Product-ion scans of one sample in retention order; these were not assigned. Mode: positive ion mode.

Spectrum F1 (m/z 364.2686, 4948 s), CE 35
328.9224 100
297.2206 41
317.9930 35
219.1293 22
328.2827 20
119.0259 18
112.9527 17
137.0657 14
345.2224 13
169.1017 13
174.8974 12
335.2933 11
197.1854 10
258.2298 10
149.0526 10
319.1196 9
193.0767 9
183.0816 9
253.1891 8
109.1029 7
320.3131 7
315.2450 6

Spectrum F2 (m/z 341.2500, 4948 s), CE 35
325.2396 100
307.3172 8

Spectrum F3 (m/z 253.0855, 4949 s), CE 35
235.1924 100
151.0221 70
217.1726 24
211.2049 22
225.1256 17
147.0344 9
190.9462 8
203.1886 8
207.0386 7
198.9552 7
132.0577 6
181.9138 6
169.1566 6
176.9176 6
137.0914 6
238.1308 5
185.1344 5
189.1265 5
152.1452 5
175.0889 5

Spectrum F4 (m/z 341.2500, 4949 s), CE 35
324.3333 100
293.1596 21
248.2957 11
323.2950 7
325.2180 7
311.1428 7

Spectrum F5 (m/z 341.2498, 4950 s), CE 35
323.2767 100

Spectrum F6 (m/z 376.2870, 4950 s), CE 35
341.2937 100
358.7516 64
305.6984 13
256.0200 12
367.1437 10
311.9764 8
233.0026 7
182.8459 5
335.2580 5
277.3439 5
291.1017 5
270.8816 4

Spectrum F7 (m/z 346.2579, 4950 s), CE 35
275.1395 100
310.2149 75
328.7017 61
295.0984 59
293.0151 46
253.1262 45
173.1179 42
133.1265 33
135.1416 28
217.0513 24
179.0459 23
218.1744 22
226.9820 20
197.2531 20
234.8652 19
301.0215 17
209.2526 17
189.2126 15
304.8672 11
237.0177 10
269.1927 9

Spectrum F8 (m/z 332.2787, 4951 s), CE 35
314.2159 100
297.1078 48
222.9831 27
290.0974 23
155.0851 22
322.7690 19
255.0649 18
314.9775 16
126.8830 16
302.2710 16
225.2394 15
217.2506 14
203.1554 13
183.0186 12
110.9156 10
135.0004 10
208.9727 10
279.2665 9
305.9668 9
234.2163 9
179.0561 7
169.1185 7

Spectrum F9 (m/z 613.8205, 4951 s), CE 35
595.3213 100
596.4406 80
398.1315 55
576.9522 27
546.4149 26
358.2921 26
369.2711 18

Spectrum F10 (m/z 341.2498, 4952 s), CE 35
323.3341 100

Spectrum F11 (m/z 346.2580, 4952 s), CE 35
328.2038 100
310.6669 76
329.0855 51
279.2405 38
292.8967 37
297.1758 24
251.1971 21
253.2675 18
315.0744 16
154.9888 16
197.0435 16
153.0897 15
164.9781 13
235.1224 12
149.0506 9
126.9896 9
222.9384 9
300.1995 8
159.8995 8
168.9330 8
194.9422 7
255.2249 7

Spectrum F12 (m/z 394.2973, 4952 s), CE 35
341.3592 100
376.4308 67
327.1633 41
344.8917 31
228.9086 21
377.0539 18
323.1431 18
305.8987 18
212.1119 16
349.0982 16
280.1936 15
299.8544 15
238.2556 15
271.2089 14
163.1659 11
188.0051 10
309.1364 8
233.1807 7
331.2716 6

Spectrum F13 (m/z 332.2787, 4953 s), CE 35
279.2584 100
314.1660 64
297.3154 34
315.1988 33
253.2951 27
261.3236 25
197.1862 24
300.9297 23
322.7653 15
239.1125 13
154.9263 13
140.9588 10
217.2168 9
226.9304 9
151.0481 9
265.0195 9
153.0012 8
223.1441 8
213.0453 7
172.8132 7
295.9166 7
188.9920 6

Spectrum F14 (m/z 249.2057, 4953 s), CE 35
172.9199 100
230.9119 23
117.0398 9
177.0386 7
171.0041 7

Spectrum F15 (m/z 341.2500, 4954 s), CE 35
323.2701 100
247.2513 5

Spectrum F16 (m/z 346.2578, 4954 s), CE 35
328.2163 100
329.1676 57
275.1752 39
293.2334 38
310.8981 29
211.0989 20
279.3461 19
251.2473 19
297.1788 16
253.2166 14
245.0645 11
182.9004 10
223.1920 9
225.1976 9
199.2181 9
239.2744 9
269.1926 9
185.1604 8
108.8927 8
149.1708 8
145.0998 8
176.8714 7

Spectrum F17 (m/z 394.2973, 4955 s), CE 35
341.3470 100
250.7895 50
384.8375 41
323.2167 39
376.2433 34
362.9717 28
377.3379 23
254.9703 19
153.1462 17
302.2115 14
170.1491 12
237.1803 9
248.2845 8
295.2094 8
270.8507 7
358.9837 7
352.0296 7
261.2909 7
189.1154 5

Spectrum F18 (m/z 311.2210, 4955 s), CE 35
293.2482 100
274.9742 11
253.2295 5
265.2023 5
256.9919 5
270.0076 4

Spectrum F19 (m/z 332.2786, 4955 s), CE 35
279.2053 100
276.1263 54
253.0256 47
122.8296 45
239.2290 44
127.1395 37
191.0610 35
286.2750 27
154.9142 26
203.0948 24
287.2003 23
323.3932 23
315.3764 22
237.2502 17
213.0245 16
247.0643 13
314.3650 12
297.1153 10

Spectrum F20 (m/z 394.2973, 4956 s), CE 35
376.2646 100
377.2999 91
384.9397 86
341.3059 85
323.0706 64
345.3845 39
243.0853 37
357.7274 29
350.1601 26
247.0269 23
332.2192 22
135.0503 20
363.0891 19
366.1082 11
271.0809 10
306.0814 8

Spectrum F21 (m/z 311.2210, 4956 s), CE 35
293.1361 100
275.1202 20
253.0375 6
265.2043 5

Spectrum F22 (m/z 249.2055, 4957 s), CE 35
172.9185 100
114.8863 43
231.0950 21
174.8745 15
116.9979 12
221.1343 5
193.0649 4

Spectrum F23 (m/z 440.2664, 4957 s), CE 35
422.2668 100
394.4298 44
399.0745 44
405.0044 34
252.8058 22
228.9754 22
277.3444 19
422.9706 18
245.2520 18
199.1849 16
155.1060 16
219.1775 14
191.1732 12
137.1716 12
391.0287 12
386.4211 11
353.1668 11
333.3137 11
238.8012 10
366.0206 10
254.9661 10
207.0845 9

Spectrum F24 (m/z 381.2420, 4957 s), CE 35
363.3014 100
291.2486 17
293.4247 10
353.4477 9
364.2184 6
335.5040 6

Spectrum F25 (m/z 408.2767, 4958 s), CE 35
390.0916 100
341.3638 88
390.8627 39
373.1596 26
359.4215 23
355.2648 22
323.2627 18
337.9532 15
265.2789 12
337.2979 12
309.3345 12
352.1494 11
350.3309 11
256.9399 11
339.1377 9
243.2368 8
323.9009 8
191.0673 7
154.9508 7
371.4065 7
163.1384 6
328.7199 6

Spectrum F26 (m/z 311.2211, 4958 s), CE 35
293.2070 100
275.1448 13
239.2885 10
251.1562 4

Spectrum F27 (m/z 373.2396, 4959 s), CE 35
355.2269 100
279.2747 35
281.0461 13
265.0994 9
223.1915 5
119.1085 4

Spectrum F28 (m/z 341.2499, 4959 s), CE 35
324.3694 100
293.1771 12
311.2387 8
323.3843 7

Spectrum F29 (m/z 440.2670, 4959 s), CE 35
422.1868 100
139.0326 46
353.2996 36
398.1876 36
232.2377 34
281.2821 20
163.9425 16
405.1114 12

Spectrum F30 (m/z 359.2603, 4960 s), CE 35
341.2827 100
251.1954 25
265.2643 10

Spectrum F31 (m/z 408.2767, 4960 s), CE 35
391.1032 100
341.3345 72
357.4350 60
168.1226 49
379.7124 32
224.8640 26
299.1624 24
175.1483 23
301.2188 15
172.8832 12

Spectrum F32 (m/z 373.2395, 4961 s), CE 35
355.2636 100
279.2986 35
265.2750 16
281.2324 16
283.3135 6
337.2722 6
339.2242 6
261.2238 5
313.9363 5
160.8062 5
214.9051 4

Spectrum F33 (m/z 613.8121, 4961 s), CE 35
596.1979 100
595.3856 46
465.5369 45
311.2062 38
568.2842 38
515.5172 31
356.0956 26
492.0675 23
577.7203 21

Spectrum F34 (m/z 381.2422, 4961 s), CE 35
363.2779 100
340.1676 7
357.2248 5
307.2961 4
311.0868 4

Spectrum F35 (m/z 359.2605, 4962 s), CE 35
341.3476 100
251.1528 25
265.2826 8

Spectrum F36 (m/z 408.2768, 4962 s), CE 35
390.4101 100
391.1733 77
267.2369 50
165.1196 50
362.1411 23
373.2598 20
318.3475 16
191.2069 15
125.0743 15
221.1828 14
209.2449 14
337.1078 12
355.3948 11
156.9912 10
343.0855 10
359.3138 8
241.2112 8
260.1768 8
285.0425 8
265.0029 7
392.0530 7
372.0748 5

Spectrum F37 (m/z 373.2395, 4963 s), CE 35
355.3497 100
279.0917 11
256.8104 8
311.2868 7
269.2269 7
363.9673 5
337.2740 5
287.3072 5

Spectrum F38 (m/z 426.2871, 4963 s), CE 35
407.8156 100
408.4417 72
318.0978 69
413.4615 32
355.6540 28
332.3688 24
396.0929 24
125.0180 15
238.8947 14
345.8052 13
385.1883 8
391.2830 6

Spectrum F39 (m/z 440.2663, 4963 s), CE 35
421.8138 100
389.0236 34
334.3351 19
399.1683 19
404.2621 19
373.0339 19
432.1935 14
159.1852 11
394.1825 11
404.9253 10
364.6963 9
292.8702 9
398.2921 8
161.0172 7
406.4485 7
423.3002 6
381.9734 6
395.4020 6
415.2470 6
217.2286 6
380.4456 5
180.0985 5

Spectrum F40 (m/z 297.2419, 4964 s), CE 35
279.1653 100
239.1507 12
197.1768 8
237.2494 5
261.2334 5

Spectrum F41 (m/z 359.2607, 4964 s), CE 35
341.2419 100
251.2677 26
247.2926 7
323.2602 5

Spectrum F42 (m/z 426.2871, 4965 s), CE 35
408.2471 100
409.1697 29
390.9413 16
376.0929 16
384.9038 12
372.3892 11
281.0266 11
221.1485 9
390.2282 8
217.1029 8
310.2134 8
417.2525 8
350.2520 7
363.9228 7
383.2047 6
215.9104 6
381.9203 6
149.1931 6
326.3484 5
332.1549 5
263.1721 4

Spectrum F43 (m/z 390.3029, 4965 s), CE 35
341.3183 100
359.1680 6

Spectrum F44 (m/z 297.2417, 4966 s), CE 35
279.1563 100
261.2022 6
197.0862 5
238.9851 5
255.0476 4
169.1541 4

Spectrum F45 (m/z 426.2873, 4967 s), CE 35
408.2365 100
373.3119 21
258.1126 13
390.8797 12
407.2291 12
299.3511 11
135.0266 10
409.3119 9
256.9617 9
383.7138 8
324.3491 5
377.2212 5
292.0640 4
300.2336 4

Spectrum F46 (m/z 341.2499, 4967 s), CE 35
324.3646 100

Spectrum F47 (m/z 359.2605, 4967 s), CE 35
342.2017 100
310.6751 29
341.2189 22
251.1177 14
325.2716 13
265.0614 11
293.3353 11
181.1824 11
235.1931 10
252.1997 10
329.0285 9
176.9718 9
343.0563 7
266.2541 7
317.2709 7
151.1288 7
237.2654 6
211.0501 6
197.1073 6
185.1409 6
257.0999 6
289.0930 5

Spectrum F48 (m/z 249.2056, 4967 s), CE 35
172.9333 100
175.0113 11
116.9993 9
132.9834 5

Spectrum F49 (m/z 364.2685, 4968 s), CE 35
345.9127 100
347.0666 71
237.2266 49
328.8094 46
277.3300 44
224.0144 44
268.8643 37
162.9988 26
137.0562 24
135.0198 24
320.0665 21
296.2958 20
295.1966 19
109.0593 19
177.2047 18
283.1913 18
207.0276 18
274.9597 16
193.1014 16
205.9669 16
203.1685 15
292.3236 15

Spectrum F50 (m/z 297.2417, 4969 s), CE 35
279.2247 100
239.1240 13
137.1125 8
221.1111 7
197.1322 6
261.1317 5
138.9050 5

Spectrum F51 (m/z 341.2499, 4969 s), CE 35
325.3150 100
307.2431 8

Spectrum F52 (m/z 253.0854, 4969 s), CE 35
235.2051 100
151.0011 98
225.1913 28
211.1466 24
140.9167 14
238.0350 13
207.1086 13
168.9939 10
189.0387 10
171.0964 10
239.1013 10
171.8415 7
175.1480 7
183.0761 7
94.8924 7
96.9558 6
199.1008 5
177.0909 5
154.8982 5
137.0003 4
167.1589 4

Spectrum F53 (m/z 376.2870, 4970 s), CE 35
341.3164 100
358.9735 30
357.8739 11
360.2536 5
366.7871 5
133.1432 5

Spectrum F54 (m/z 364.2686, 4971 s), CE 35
346.1741 100
137.1100 51
227.9838 49
177.0115 46
319.2187 45
347.1072 44
145.0969 43
151.0323 34
165.1830 33
153.1716 30
218.0345 28
314.9288 27
262.8813 24
222.1725 22
309.2288 22
207.2106 20
193.2360 16
329.2049 15
234.2152 14
223.0632 14
190.9358 13
242.0337 12

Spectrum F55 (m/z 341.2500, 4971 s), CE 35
325.2207 100
307.2343 6

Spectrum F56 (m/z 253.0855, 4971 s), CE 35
235.2379 100
151.1145 92
225.1349 49
211.0917 42
152.0317 33
178.9956 22
120.8630 16
189.1475 16
108.8691 14
193.0280 13
209.0930 11
223.0487 11
197.2426 10
94.9390 9
195.1040 8
155.1829 8
186.1184 5
211.8181 5
183.1282 5
206.1199 4

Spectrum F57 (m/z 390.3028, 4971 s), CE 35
341.3618 100
358.9792 7

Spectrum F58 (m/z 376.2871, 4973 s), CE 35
341.2241 100
359.0320 97
358.2628 15
241.1904 8
250.9645 7
179.1627 7
307.9644 6
178.1989 5
326.6971 5

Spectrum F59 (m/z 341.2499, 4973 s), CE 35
325.2213 100
307.2823 6

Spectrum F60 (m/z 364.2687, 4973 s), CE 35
346.0197 100
237.2145 55
219.0918 41
322.0946 39
328.0957 37
108.8704 29
343.8972 29
131.0790 27
152.9296 25
150.9522 25
249.0676 24
261.1328 22
217.0901 21
155.1750 18
248.0827 17
182.9300 17
136.9534 17
126.9793 15
213.9661 14
329.0252 14
270.7919 13
156.8988 13

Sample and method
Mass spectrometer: LTQ-FT (Thermo Fisher Scientific)
This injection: a blank or control run
Title: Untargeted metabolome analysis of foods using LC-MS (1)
